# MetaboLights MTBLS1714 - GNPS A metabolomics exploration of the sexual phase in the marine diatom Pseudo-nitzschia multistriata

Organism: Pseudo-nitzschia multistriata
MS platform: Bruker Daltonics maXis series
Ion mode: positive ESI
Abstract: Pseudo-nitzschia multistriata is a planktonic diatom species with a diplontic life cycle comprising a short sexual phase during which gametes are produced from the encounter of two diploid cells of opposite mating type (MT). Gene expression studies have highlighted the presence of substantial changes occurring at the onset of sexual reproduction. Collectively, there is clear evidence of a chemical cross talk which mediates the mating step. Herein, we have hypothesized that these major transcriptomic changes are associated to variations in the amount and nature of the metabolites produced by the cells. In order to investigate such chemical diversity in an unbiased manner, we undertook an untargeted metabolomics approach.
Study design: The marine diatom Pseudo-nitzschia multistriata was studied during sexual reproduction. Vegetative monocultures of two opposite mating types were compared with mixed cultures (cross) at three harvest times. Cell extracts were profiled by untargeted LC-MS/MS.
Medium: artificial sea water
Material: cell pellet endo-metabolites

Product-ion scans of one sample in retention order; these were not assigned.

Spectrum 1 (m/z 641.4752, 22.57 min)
**dominant (over 70%)** 641.475

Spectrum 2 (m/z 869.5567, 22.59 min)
**dominant (over 70%)** 869.557
**major (30 to 70%)** 487.248 593.275
**minor (10 to 30%)** 433.237 445.202 459.217 460.224 461.232 473.232 488.252 533.254 591.259 592.268 594.279

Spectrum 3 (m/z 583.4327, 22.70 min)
**dominant (over 70%)** 583.433
**trace (up to 10%)** 329.207

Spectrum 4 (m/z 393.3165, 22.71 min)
**dominant (over 70%)** 324.246
**major (30 to 70%)** 393.317
**minor (10 to 30%)** 325.252
**trace (up to 10%)** 323.238

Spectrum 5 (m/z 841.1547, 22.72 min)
**dominant (over 70%)** 841.153
**trace (up to 10%)** 226.951 362.927

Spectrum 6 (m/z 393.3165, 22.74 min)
**dominant (over 70%)** 324.246 393.317
**major (30 to 70%)** 325.251
**trace (up to 10%)** 323.238 326.241

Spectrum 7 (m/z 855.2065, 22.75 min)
**dominant (over 70%)** 855.207
**trace (up to 10%)** 73.047 90.976 226.952 281.051 355.072 356.071 357.069

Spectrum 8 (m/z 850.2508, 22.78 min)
**dominant (over 70%)** 355.070
**major (30 to 70%)** 73.047 207.033 281.052 371.101
**minor (10 to 30%)** 223.064 225.043 266.999 285.011 299.062 341.018 356.071 357.068 429.089

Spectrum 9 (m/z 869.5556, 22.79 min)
**dominant (over 70%)** 869.557
**major (30 to 70%)** 487.249
**minor (10 to 30%)** 444.230 445.237 459.218 473.233 474.239 488.253 531.240 591.260 593.275
**trace (up to 10%)** 459.254 460.224 592.265

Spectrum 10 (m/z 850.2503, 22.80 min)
**dominant (over 70%)** 355.070
**major (30 to 70%)** 73.047 207.033 266.999 281.051 356.071 371.102
**minor (10 to 30%)** 223.064 225.044 265.020 299.062 341.018 357.069 429.089

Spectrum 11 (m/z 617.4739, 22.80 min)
**dominant (over 70%)** 617.475
**trace (up to 10%)** 615.531

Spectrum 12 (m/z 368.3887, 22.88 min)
**dominant (over 70%)** 368.389
**trace (up to 10%)** 130.159

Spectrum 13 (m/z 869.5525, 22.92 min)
**dominant (over 70%)** 869.558
**major (30 to 70%)** 487.249
**minor (10 to 30%)** 444.231 445.237 459.218 459.254 473.233 474.239 488.253 531.239 591.260
**trace (up to 10%)** 472.225 532.244 592.264

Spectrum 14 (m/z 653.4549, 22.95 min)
**dominant (over 70%)** 596.384
**major (30 to 70%)** 597.386 653.453
**minor (10 to 30%)** 598.390
**trace (up to 10%)** 541.329 583.433 584.440 585.447

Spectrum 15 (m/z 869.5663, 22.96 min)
**dominant (over 70%)** 869.557
**major (30 to 70%)** 487.249
**minor (10 to 30%)** 444.231 445.238 459.218 459.254 473.234 474.239 488.253 531.239 591.260
**trace (up to 10%)** 472.226 532.245 592.263

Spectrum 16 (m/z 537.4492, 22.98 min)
**dominant (over 70%)** 281.209
**major (30 to 70%)** 537.448
**minor (10 to 30%)** 282.212
**trace (up to 10%)** 265.963

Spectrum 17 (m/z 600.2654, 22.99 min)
**dominant (over 70%)** 600.266
**minor (10 to 30%)** 461.197 591.260
**trace (up to 10%)** 415.190 429.209 430.215 444.230 475.213 476.219 503.244 592.262 598.492

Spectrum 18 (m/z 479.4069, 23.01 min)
**dominant (over 70%)** 195.136
**major (30 to 70%)** 479.408
**minor (10 to 30%)** 196.139
**trace (up to 10%)** 477.428

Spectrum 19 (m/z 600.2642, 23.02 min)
**dominant (over 70%)** 600.266
**trace (up to 10%)** 429.207 430.214 461.199 462.202 476.218 591.261

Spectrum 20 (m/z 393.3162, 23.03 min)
**dominant (over 70%)** 324.246
**major (30 to 70%)** 393.317
**minor (10 to 30%)** 124.112 325.251
**trace (up to 10%)** 136.052 323.239 368.353

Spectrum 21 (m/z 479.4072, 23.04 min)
**dominant (over 70%)** 195.136
**major (30 to 70%)** 479.407
**minor (10 to 30%)** 196.139
**trace (up to 10%)** 108.081 197.140 477.428

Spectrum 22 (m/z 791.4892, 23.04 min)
**dominant (over 70%)** 723.501
**major (30 to 70%)** 724.505
**minor (10 to 30%)** 725.507
**trace (up to 10%)** 97.028 495.291 745.484

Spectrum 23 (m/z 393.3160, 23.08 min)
**dominant (over 70%)** 324.246
**major (30 to 70%)** 393.317
**minor (10 to 30%)** 124.112 325.251
**trace (up to 10%)** 123.117 125.115 136.052 138.050 311.294 323.238 326.247 368.354 369.357

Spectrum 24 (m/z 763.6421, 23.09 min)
**dominant (over 70%)** 393.316
**minor (10 to 30%)** 324.246 394.320
**trace (up to 10%)** 323.238 325.250 326.244 389.210 395.317

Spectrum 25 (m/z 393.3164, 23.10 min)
**dominant (over 70%)** 324.246
**major (30 to 70%)** 393.317
**minor (10 to 30%)** 124.112 325.250
**trace (up to 10%)** 123.117 136.053 138.050 311.295 323.238 326.255 368.353

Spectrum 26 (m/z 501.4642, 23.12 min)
**dominant (over 70%)** 501.465
**minor (10 to 30%)** 499.449
**trace (up to 10%)** 226.952

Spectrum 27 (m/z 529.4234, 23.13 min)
**dominant (over 70%)** 529.423
**trace (up to 10%)** 529.458

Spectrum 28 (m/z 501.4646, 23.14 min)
**dominant (over 70%)** 501.464
**minor (10 to 30%)** 499.448
**trace (up to 10%)** 226.952

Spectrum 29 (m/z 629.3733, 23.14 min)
**dominant (over 70%)** 629.372
**minor (10 to 30%)** 559.433 627.605
**trace (up to 10%)** 560.436 561.439 627.533

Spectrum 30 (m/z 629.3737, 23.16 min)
**dominant (over 70%)** 629.373
**minor (10 to 30%)** 559.434 560.436 627.605
**trace (up to 10%)** 90.976 561.439 627.531

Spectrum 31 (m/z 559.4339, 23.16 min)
**dominant (over 70%)** 559.434
**major (30 to 70%)** 557.490
**minor (10 to 30%)** 293.126

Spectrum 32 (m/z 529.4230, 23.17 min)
**dominant (over 70%)** 529.423
**minor (10 to 30%)** 529.459

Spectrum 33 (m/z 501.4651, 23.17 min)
**dominant (over 70%)** 501.464
**minor (10 to 30%)** 499.448

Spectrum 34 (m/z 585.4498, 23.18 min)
**dominant (over 70%)** 585.449
**trace (up to 10%)** 309.219

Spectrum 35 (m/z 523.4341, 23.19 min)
**dominant (over 70%)** 267.194
**major (30 to 70%)** 523.433
**minor (10 to 30%)** 268.197

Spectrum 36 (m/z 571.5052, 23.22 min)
**dominant (over 70%)** 571.506
**minor (10 to 30%)** 389.209 569.489
**trace (up to 10%)** 109.101 124.087

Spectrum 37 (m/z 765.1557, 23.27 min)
**dominant (over 70%)** 765.157

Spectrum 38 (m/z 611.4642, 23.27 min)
**dominant (over 70%)** 611.465

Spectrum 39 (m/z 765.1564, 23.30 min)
**dominant (over 70%)** 765.156
**trace (up to 10%)** 765.503

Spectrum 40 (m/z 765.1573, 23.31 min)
**dominant (over 70%)** 765.157

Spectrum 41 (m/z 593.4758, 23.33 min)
**dominant (over 70%)** 593.476
**minor (10 to 30%)** 593.275
**trace (up to 10%)** 592.268

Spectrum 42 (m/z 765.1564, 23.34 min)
**dominant (over 70%)** 765.157

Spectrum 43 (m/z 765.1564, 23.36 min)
**dominant (over 70%)** 765.156

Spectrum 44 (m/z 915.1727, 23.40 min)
**dominant (over 70%)** 915.173
**trace (up to 10%)** 635.284

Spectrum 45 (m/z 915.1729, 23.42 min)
**dominant (over 70%)** 915.172
**trace (up to 10%)** 635.288

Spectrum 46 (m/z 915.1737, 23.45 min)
**dominant (over 70%)** 915.172
**trace (up to 10%)** 635.285 776.536

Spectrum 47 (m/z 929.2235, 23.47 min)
**dominant (over 70%)** 929.224
**trace (up to 10%)** 73.047

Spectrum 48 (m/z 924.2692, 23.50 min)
**dominant (over 70%)** 73.047 355.070
**major (30 to 70%)** 207.032 266.999 281.051 356.070 371.101 429.089
**minor (10 to 30%)** 223.064 225.044 265.020 299.062 341.017 372.102

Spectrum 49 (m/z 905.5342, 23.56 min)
**dominant (over 70%)** 627.237
**major (30 to 70%)** 628.239 629.236 905.533
**minor (10 to 30%)** 459.219 460.223 479.163 493.179 494.187 495.192 567.214 626.229 903.525
**trace (up to 10%)** 630.237

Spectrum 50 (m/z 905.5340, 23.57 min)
**dominant (over 70%)** 627.236
**major (30 to 70%)** 628.238 629.233
**minor (10 to 30%)** 459.218 460.224 479.164 493.180 494.186 495.194 567.215 903.525 905.534
**trace (up to 10%)** 481.161 626.229

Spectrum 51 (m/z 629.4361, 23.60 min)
**dominant (over 70%)** 561.449
**major (30 to 70%)** 562.451
**minor (10 to 30%)** 90.977 563.455 627.604
**trace (up to 10%)** 627.529

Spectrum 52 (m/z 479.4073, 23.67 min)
**dominant (over 70%)** 479.408
**major (30 to 70%)** 477.428

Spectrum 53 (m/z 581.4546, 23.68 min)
**dominant (over 70%)** 581.455
**trace (up to 10%)** 579.496

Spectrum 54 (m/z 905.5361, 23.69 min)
**dominant (over 70%)** 627.237
**major (30 to 70%)** 628.240 629.235
**minor (10 to 30%)** 459.218 460.222 479.164 493.179 494.186 495.192 567.216 626.228 905.532
**trace (up to 10%)** 480.169 630.239

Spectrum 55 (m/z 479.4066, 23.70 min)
**dominant (over 70%)** 479.407
**major (30 to 70%)** 477.428

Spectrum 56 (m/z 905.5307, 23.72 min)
**dominant (over 70%)** 627.236
**major (30 to 70%)** 628.239 629.235
**minor (10 to 30%)** 459.217 479.162 493.179 494.184 495.190 567.215 630.236 905.533
**trace (up to 10%)** 460.222 480.167 626.228

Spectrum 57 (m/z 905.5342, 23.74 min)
**dominant (over 70%)** 627.237
**major (30 to 70%)** 628.239 629.235
**minor (10 to 30%)** 459.219 460.223 479.163 493.179 494.185 495.191 567.216 626.228 905.535
**trace (up to 10%)** 480.169 496.185

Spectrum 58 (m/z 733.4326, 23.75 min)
**dominant (over 70%)** 733.432
**minor (10 to 30%)** 431.187 445.202 460.225
**trace (up to 10%)** 418.213 419.222 432.191 433.238 434.244 446.207 447.214 459.216 461.231 505.222

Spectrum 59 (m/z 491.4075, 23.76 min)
**dominant (over 70%)** 491.408
**trace (up to 10%)** 491.443

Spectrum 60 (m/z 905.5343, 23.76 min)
**dominant (over 70%)** 627.237
**major (30 to 70%)** 628.239 629.236
**minor (10 to 30%)** 459.218 460.223 479.164 480.168 493.179 494.186 495.191 567.217 626.229 905.534
**trace (up to 10%)** 630.238

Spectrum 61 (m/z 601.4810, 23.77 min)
**dominant (over 70%)** 601.481
**minor (10 to 30%)** 599.538
**trace (up to 10%)** 599.462

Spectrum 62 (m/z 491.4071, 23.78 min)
**dominant (over 70%)** 491.407
**trace (up to 10%)** 489.428

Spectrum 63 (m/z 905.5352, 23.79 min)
**dominant (over 70%)** 627.237
**major (30 to 70%)** 628.240 629.235
**minor (10 to 30%)** 459.217 460.223 479.163 493.179 494.185 495.191 567.216 905.533
**trace (up to 10%)** 480.168 626.228 630.239

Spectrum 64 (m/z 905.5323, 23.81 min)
**dominant (over 70%)** 627.236
**major (30 to 70%)** 628.239 629.234
**minor (10 to 30%)** 459.217 460.223 479.163 493.178 494.186 495.190 567.215 630.236 905.533
**trace (up to 10%)** 568.218 575.265

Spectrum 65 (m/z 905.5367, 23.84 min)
**dominant (over 70%)** 627.235
**major (30 to 70%)** 628.239 629.233
**minor (10 to 30%)** 459.217 460.222 479.162 493.177 494.184 495.190 567.214 905.530
**trace (up to 10%)** 480.169 626.226 630.235

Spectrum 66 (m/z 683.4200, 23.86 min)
**dominant (over 70%)** 683.420
**trace (up to 10%)** 613.477

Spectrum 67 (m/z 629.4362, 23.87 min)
**dominant (over 70%)** 561.449
**major (30 to 70%)** 562.452
**minor (10 to 30%)** 90.977
**trace (up to 10%)** 563.455 627.531 627.603

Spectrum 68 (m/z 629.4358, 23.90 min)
**dominant (over 70%)** 561.450
**major (30 to 70%)** 562.453
**minor (10 to 30%)** 90.977
**trace (up to 10%)** 563.455 627.605

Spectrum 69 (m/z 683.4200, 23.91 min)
**dominant (over 70%)** 683.420
**trace (up to 10%)** 683.547 683.628

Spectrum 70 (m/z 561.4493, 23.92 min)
**dominant (over 70%)** 561.449
**trace (up to 10%)** 559.507

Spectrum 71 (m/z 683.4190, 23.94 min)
**dominant (over 70%)** 683.420
**trace (up to 10%)** 595.378 613.478 636.453 637.453

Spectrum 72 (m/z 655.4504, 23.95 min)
**dominant (over 70%)** 587.465
**major (30 to 70%)** 588.468
**minor (10 to 30%)** 90.977
**trace (up to 10%)** 589.471

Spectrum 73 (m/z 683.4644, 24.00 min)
**dominant (over 70%)** 636.452
**major (30 to 70%)** 595.376 637.455
**minor (10 to 30%)** 596.380 613.480 621.429
**trace (up to 10%)** 432.302 597.382 614.483 622.431 638.457

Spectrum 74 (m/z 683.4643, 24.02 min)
**dominant (over 70%)** 636.451
**major (30 to 70%)** 595.376 637.455
**minor (10 to 30%)** 596.379 621.428 638.458
**trace (up to 10%)** 432.299 613.480 622.433

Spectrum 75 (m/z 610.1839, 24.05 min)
**dominant (over 70%)** 355.070
**major (30 to 70%)** 73.047 356.071
**minor (10 to 30%)** 147.066 221.084 266.999 281.051 285.010 357.069
**trace (up to 10%)** 239.096 250.968 384.953 400.984 415.038

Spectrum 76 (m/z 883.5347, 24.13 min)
**dominant (over 70%)** 609.271
**major (30 to 70%)** 503.244
**minor (10 to 30%)** 460.225 461.198 475.212 476.221 477.228 488.221 591.260 608.263
**trace (up to 10%)** 226.952 489.228 521.255 883.536

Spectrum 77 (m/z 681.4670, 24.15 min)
**dominant (over 70%)** 613.479
**major (30 to 70%)** 614.483
**minor (10 to 30%)** 636.450
**trace (up to 10%)** 90.977 595.374 615.485 637.454

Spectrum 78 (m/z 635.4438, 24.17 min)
**dominant (over 70%)** 635.444
**minor (10 to 30%)** 430.285 579.381 580.386 605.396
**trace (up to 10%)** 226.952 228.149 243.138 359.221 431.289 606.401 633.454

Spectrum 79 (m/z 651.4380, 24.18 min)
**dominant (over 70%)** 651.439
**trace (up to 10%)** 649.453

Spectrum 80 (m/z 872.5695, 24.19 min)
**dominant (over 70%)** 460.225 533.255 593.276 872.577
**major (30 to 70%)** 433.238 445.202 459.218 461.232 594.279
**minor (10 to 30%)** 431.187 446.208 447.217 505.223 534.258

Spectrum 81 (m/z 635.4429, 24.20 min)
**dominant (over 70%)** 635.444
**major (30 to 70%)** 579.381
**minor (10 to 30%)** 430.285 580.384 605.396
**trace (up to 10%)** 228.113 228.149 243.136 359.219 401.244 431.289 581.388 606.400 633.457

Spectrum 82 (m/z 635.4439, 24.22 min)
**dominant (over 70%)** 635.444
**major (30 to 70%)** 579.381
**minor (10 to 30%)** 430.285 580.385 605.397
**trace (up to 10%)** 228.112 228.149 243.136 431.288 577.363 578.372 581.388 606.400 607.402

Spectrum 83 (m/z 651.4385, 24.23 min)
**dominant (over 70%)** 651.437
**trace (up to 10%)** 446.257 649.450

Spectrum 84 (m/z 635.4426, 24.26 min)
**dominant (over 70%)** 635.443
**major (30 to 70%)** 430.284 579.381
**minor (10 to 30%)** 228.149 431.287 580.384 605.396
**trace (up to 10%)** 228.112 243.136 581.388 606.400

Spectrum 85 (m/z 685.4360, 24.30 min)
**dominant (over 70%)** 685.436

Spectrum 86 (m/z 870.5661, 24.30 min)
**dominant (over 70%)** 460.225 461.232 533.255 593.276
**major (30 to 70%)** 431.187 433.239 445.202 446.209 447.217 459.218 505.224
**minor (10 to 30%)** 534.258 592.268 594.279

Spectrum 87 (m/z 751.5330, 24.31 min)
**dominant (over 70%)** 751.533
**trace (up to 10%)** 88.112 495.292 685.436 686.439

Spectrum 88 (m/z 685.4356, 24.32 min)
**dominant (over 70%)** 685.435

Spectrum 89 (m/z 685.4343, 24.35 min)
**dominant (over 70%)** 685.436

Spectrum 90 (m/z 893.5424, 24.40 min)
**dominant (over 70%)** 539.244
**major (30 to 70%)** 540.247 615.260
**minor (10 to 30%)** 510.204 524.219 616.263
**trace (up to 10%)** 509.195 511.208 523.212 525.222 538.234 541.249 583.233 614.252

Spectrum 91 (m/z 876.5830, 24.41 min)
**dominant (over 70%)** 874.585
**minor (10 to 30%)** 460.224 461.230 462.235 463.240 534.259 535.262 594.279 595.283 873.582
**trace (up to 10%)** 446.207 447.212 448.219 596.286
